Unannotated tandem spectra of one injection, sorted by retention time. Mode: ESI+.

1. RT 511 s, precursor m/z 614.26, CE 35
dominant [> 50 %]: m/z 309.33,333.63,510.17,553.01,595.95
intermediate [15–50 %]: m/z 269.01,305.50,349.35,567.86,586.87
minor [≤ 15 %]: m/z 284.90,323.24,500.12

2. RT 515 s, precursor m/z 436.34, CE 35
dominant [> 50 %]: m/z 390.97
minor [≤ 15 %]: m/z 148.90

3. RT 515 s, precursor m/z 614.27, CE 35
dominant [> 50 %]: m/z 567.64,596.31
intermediate [15–50 %]: m/z 307.27,322.94,399.08,415.29,508.09,588.84
minor [≤ 15 %]: m/z 375.11,568.41

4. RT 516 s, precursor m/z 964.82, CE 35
dominant [> 50 %]: m/z 947.66,954.80
intermediate [15–50 %]: m/z 779.03
minor [≤ 15 %]: m/z 937.60

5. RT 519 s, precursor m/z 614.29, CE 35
dominant [> 50 %]: m/z 307.17,535.93,596.83
intermediate [15–50 %]: m/z 334.88,349.45,551.84,560.39,568.71,573.11,614.60
minor [≤ 15 %]: m/z 264.92,451.98,509.45,516.15,553.40,569.67

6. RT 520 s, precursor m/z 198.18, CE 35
dominant [> 50 %]: m/z 82.85,96.96,106.97,121.00
intermediate [15–50 %]: m/z 68.83,78.88,80.82,85.90,92.88,94.88,99.88,111.03,113.88,124.95,127.94,180.02
minor [≤ 15 %]: m/z 66.85,109.06,110.24,139.04,155.96,156.87

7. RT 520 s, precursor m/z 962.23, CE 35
dominant [> 50 %]: m/z 943.54

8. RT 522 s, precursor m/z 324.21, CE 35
dominant [> 50 %]: m/z 268.10
minor [≤ 15 %]: m/z 212.11

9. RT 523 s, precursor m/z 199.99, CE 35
dominant [> 50 %]: m/z 158.85
minor [≤ 15 %]: m/z 182.03

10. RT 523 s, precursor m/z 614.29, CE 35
dominant [> 50 %]: m/z 209.23,265.35,308.35,585.19,597.43
intermediate [15–50 %]: m/z 256.94,348.51,371.05,411.26,439.25,457.53,464.07,517.20,572.86,595.76
minor [≤ 15 %]: m/z 248.91,555.02,565.93,578.01

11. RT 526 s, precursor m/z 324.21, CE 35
dominant [> 50 %]: m/z 268.15

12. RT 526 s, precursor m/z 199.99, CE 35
dominant [> 50 %]: m/z 158.83
minor [≤ 15 %]: m/z 182.05

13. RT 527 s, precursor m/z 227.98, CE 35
dominant [> 50 %]: m/z 186.85
minor [≤ 15 %]: m/z 210.00

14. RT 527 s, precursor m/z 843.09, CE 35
dominant [> 50 %]: m/z 762.80,796.35,824.84
intermediate [15–50 %]: m/z 758.41,768.41

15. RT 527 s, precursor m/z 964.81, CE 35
dominant [> 50 %]: m/z 652.69,849.83,901.93,920.52,940.75
intermediate [15–50 %]: m/z 947.58

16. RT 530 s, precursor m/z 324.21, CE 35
dominant [> 50 %]: m/z 268.14
minor [≤ 15 %]: m/z 212.05

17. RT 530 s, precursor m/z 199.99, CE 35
dominant [> 50 %]: m/z 158.84
minor [≤ 15 %]: m/z 181.95

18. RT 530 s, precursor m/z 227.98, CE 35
dominant [> 50 %]: m/z 186.93
minor [≤ 15 %]: m/z 210.09

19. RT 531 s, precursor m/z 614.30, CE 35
dominant [> 50 %]: m/z 534.75,539.07,568.11,584.04,589.00
intermediate [15–50 %]: m/z 305.88,404.98,552.84,578.92,596.30

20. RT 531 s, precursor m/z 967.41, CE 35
dominant [> 50 %]: m/z 922.21
intermediate [15–50 %]: m/z 912.56,948.93,967.49

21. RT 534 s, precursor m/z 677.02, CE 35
dominant [> 50 %]: m/z 632.72,655.37,658.41
intermediate [15–50 %]: m/z 572.89,630.76,659.48

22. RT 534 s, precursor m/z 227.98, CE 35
dominant [> 50 %]: m/z 186.82
minor [≤ 15 %]: m/z 210.09

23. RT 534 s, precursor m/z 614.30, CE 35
dominant [> 50 %]: m/z 341.37,523.70,538.30,552.53,596.26,614.55
intermediate [15–50 %]: m/z 280.94,328.48,349.44,411.23,455.11,567.82,572.70,578.37,585.39,586.10
minor [≤ 15 %]: m/z 227.07,350.51,577.62,578.98,592.75

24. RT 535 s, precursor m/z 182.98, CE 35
dominant [> 50 %]: m/z 141.79
minor [≤ 15 %]: m/z 164.94

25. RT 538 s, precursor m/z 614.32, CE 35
dominant [> 50 %]: m/z 307.44,591.37,597.28
intermediate [15–50 %]: m/z 177.00,371.37,452.90,560.45,595.73,614.48
minor [≤ 15 %]: m/z 241.17,308.24,422.05,567.64

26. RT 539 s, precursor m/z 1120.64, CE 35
dominant [> 50 %]: m/z 777.99,878.20,890.11,990.01
intermediate [15–50 %]: m/z 1030.57,1036.76
minor [≤ 15 %]: m/z 789.90

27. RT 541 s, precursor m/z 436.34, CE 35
dominant [> 50 %]: m/z 390.96
minor [≤ 15 %]: m/z 278.98

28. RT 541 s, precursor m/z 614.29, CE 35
dominant [> 50 %]: m/z 592.18
intermediate [15–50 %]: m/z 280.07,305.38,307.43,381.54,400.33,465.61,567.67,576.34
minor [≤ 15 %]: m/z 348.99,525.82,552.89,596.31,598.44,614.32

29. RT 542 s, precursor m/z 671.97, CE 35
dominant [> 50 %]: m/z 530.17,609.45
intermediate [15–50 %]: m/z 219.18,329.26,591.24,603.22,627.04
minor [≤ 15 %]: m/z 634.18,652.75,653.70,654.54

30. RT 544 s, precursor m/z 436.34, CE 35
dominant [> 50 %]: m/z 390.93
minor [≤ 15 %]: m/z 279.16,394.81

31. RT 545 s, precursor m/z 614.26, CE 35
dominant [> 50 %]: m/z 473.08,568.25
intermediate [15–50 %]: m/z 307.30,358.61,421.81,438.36,534.95,565.57
minor [≤ 15 %]: m/z 579.37

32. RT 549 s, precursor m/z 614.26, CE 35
dominant [> 50 %]: m/z 371.24,553.30,593.87
intermediate [15–50 %]: m/z 305.48,307.56,397.14,455.28,533.74,535.10,572.77,595.91,597.53
minor [≤ 15 %]: m/z 538.56,577.87,604.42

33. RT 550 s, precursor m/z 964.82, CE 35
dominant [> 50 %]: m/z 858.71,918.62,944.20

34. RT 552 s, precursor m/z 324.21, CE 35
dominant [> 50 %]: m/z 268.17

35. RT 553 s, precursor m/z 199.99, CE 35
dominant [> 50 %]: m/z 158.84
minor [≤ 15 %]: m/z 181.99

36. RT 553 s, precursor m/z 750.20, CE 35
dominant [> 50 %]: m/z 604.41,713.92,731.91

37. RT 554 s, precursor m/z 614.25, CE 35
dominant [> 50 %]: m/z 586.10
intermediate [15–50 %]: m/z 307.45,534.62,539.60,553.43,567.95,582.13,596.29,597.04,601.78,614.55

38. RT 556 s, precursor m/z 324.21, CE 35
dominant [> 50 %]: m/z 268.11
minor [≤ 15 %]: m/z 212.08

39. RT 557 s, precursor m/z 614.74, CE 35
dominant [> 50 %]: m/z 331.94,538.63,608.38
intermediate [15–50 %]: m/z 327.50,454.14,484.02,486.07,487.98,568.71,569.42,570.74,583.91,584.71,593.37,596.85,598.15
minor [≤ 15 %]: m/z 177.23

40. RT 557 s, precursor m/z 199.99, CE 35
dominant [> 50 %]: m/z 158.82
minor [≤ 15 %]: m/z 182.11,190.91

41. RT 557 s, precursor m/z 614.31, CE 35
dominant [> 50 %]: m/z 305.37,568.01,584.79,590.96,611.72
intermediate [15–50 %]: m/z 281.92,307.29,308.58,309.50,357.27,499.85,543.53,602.37,607.87,608.70
minor [≤ 15 %]: m/z 293.19,596.87

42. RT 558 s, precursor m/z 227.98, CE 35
dominant [> 50 %]: m/z 186.85
minor [≤ 15 %]: m/z 209.12,210.06

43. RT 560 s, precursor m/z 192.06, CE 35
dominant [> 50 %]: m/z 150.86
intermediate [15–50 %]: m/z 118.97,136.00,155.99,164.07,170.93,171.53,174.09,176.92,180.18,186.08
minor [≤ 15 %]: m/z 121.98,145.83,147.05,148.12,149.79,161.97,167.76,168.75,175.06,182.31,183.19

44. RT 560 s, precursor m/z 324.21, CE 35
dominant [> 50 %]: m/z 268.15

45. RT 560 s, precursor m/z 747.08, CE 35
dominant [> 50 %]: m/z 732.51
intermediate [15–50 %]: m/z 632.60,691.00
minor [≤ 15 %]: m/z 367.37

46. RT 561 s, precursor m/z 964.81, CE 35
dominant [> 50 %]: m/z 936.69
intermediate [15–50 %]: m/z 850.39

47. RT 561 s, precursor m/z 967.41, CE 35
dominant [> 50 %]: m/z 929.52,943.96
minor [≤ 15 %]: m/z 645.59,755.13,934.82

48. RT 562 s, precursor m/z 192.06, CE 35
dominant [> 50 %]: m/z 150.93,155.99,164.04,171.30,174.05
intermediate [15–50 %]: m/z 118.84,135.78,150.06,168.44,175.06,176.79,179.90,186.00
minor [≤ 15 %]: m/z 92.89,96.05,131.90,145.95,156.67,163.07,172.80,182.59,190.08

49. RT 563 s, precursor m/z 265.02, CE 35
dominant [> 50 %]: m/z 223.91
intermediate [15–50 %]: m/z 241.83

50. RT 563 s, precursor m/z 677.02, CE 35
dominant [> 50 %]: m/z 562.78,661.78
intermediate [15–50 %]: m/z 598.52,620.68,631.21,654.89,666.47
minor [≤ 15 %]: m/z 531.13,638.97,669.64

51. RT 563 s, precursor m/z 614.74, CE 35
dominant [> 50 %]: m/z 568.91
intermediate [15–50 %]: m/z 371.17,567.88,584.96,596.95
minor [≤ 15 %]: m/z 187.21,307.41,340.95,356.87,384.94,411.00,457.25,500.88,501.58,518.11,540.66,570.78,573.82,585.73,586.56,595.75

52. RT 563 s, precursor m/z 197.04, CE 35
dominant [> 50 %]: m/z 104.89,150.92,178.95
intermediate [15–50 %]: m/z 138.06,139.04,140.06,141.13,153.13,154.92,155.92,169.05,175.18,176.43,191.08
minor [≤ 15 %]: m/z 83.97,109.00,118.99,152.48,161.13,166.99,173.87,188.97

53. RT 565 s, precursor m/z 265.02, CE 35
dominant [> 50 %]: m/z 223.94
intermediate [15–50 %]: m/z 241.74

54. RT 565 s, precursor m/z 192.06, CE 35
dominant [> 50 %]: m/z 156.01,163.99,171.20
intermediate [15–50 %]: m/z 118.93,150.03,150.99,174.10,177.63,179.89,183.96,185.76
minor [≤ 15 %]: m/z 144.89,146.02,146.87,148.12,163.13,168.66,171.97,176.92,182.91,186.46,189.06

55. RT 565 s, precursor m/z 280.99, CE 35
dominant [> 50 %]: m/z 239.86
intermediate [15–50 %]: m/z 265.07
minor [≤ 15 %]: m/z 235.13,236.94,253.05,257.64,263.11,271.85,272.81

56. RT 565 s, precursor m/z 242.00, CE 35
dominant [> 50 %]: m/z 200.81,223.84
intermediate [15–50 %]: m/z 182.94,195.93
minor [≤ 15 %]: m/z 213.93,218.80,241.81

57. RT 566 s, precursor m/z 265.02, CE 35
dominant [> 50 %]: m/z 224.80
minor [≤ 15 %]: m/z 242.33,242.98

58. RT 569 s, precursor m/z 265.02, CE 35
dominant [> 50 %]: m/z 223.91
intermediate [15–50 %]: m/z 241.72

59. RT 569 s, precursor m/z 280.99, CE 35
dominant [> 50 %]: m/z 240.02
intermediate [15–50 %]: m/z 239.37,263.06,265.04
minor [≤ 15 %]: m/z 216.96,219.13,225.05,230.28,235.03,237.04,249.72,250.93,252.40,253.16,257.06,260.17,264.18,268.88,271.66,272.58

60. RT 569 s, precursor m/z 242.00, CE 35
dominant [> 50 %]: m/z 223.86
intermediate [15–50 %]: m/z 182.92,200.97
minor [≤ 15 %]: m/z 195.98,200.36,213.92,218.69,241.80

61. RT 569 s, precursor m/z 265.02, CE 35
dominant [> 50 %]: m/z 225.85
intermediate [15–50 %]: m/z 243.68

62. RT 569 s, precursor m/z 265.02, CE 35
dominant [> 50 %]: m/z 224.92
intermediate [15–50 %]: m/z 242.68
minor [≤ 15 %]: m/z 223.92

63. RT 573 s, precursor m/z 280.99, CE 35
dominant [> 50 %]: m/z 239.85,265.11
intermediate [15–50 %]: m/z 235.10,236.98,252.92,262.96
minor [≤ 15 %]: m/z 166.93,182.19,206.84,217.08,221.11,223.01,224.37,238.84,246.20,249.01,250.82,257.33,260.57,264.13,267.41,272.47

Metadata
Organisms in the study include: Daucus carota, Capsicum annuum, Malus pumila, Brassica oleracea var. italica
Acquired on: LTQ-FT (Thermo Fisher Scientific)
This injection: isolate: KDRI2022_SE62_KP010; tissue: peeled fruit; organism: Citrus unshiu
Dataset: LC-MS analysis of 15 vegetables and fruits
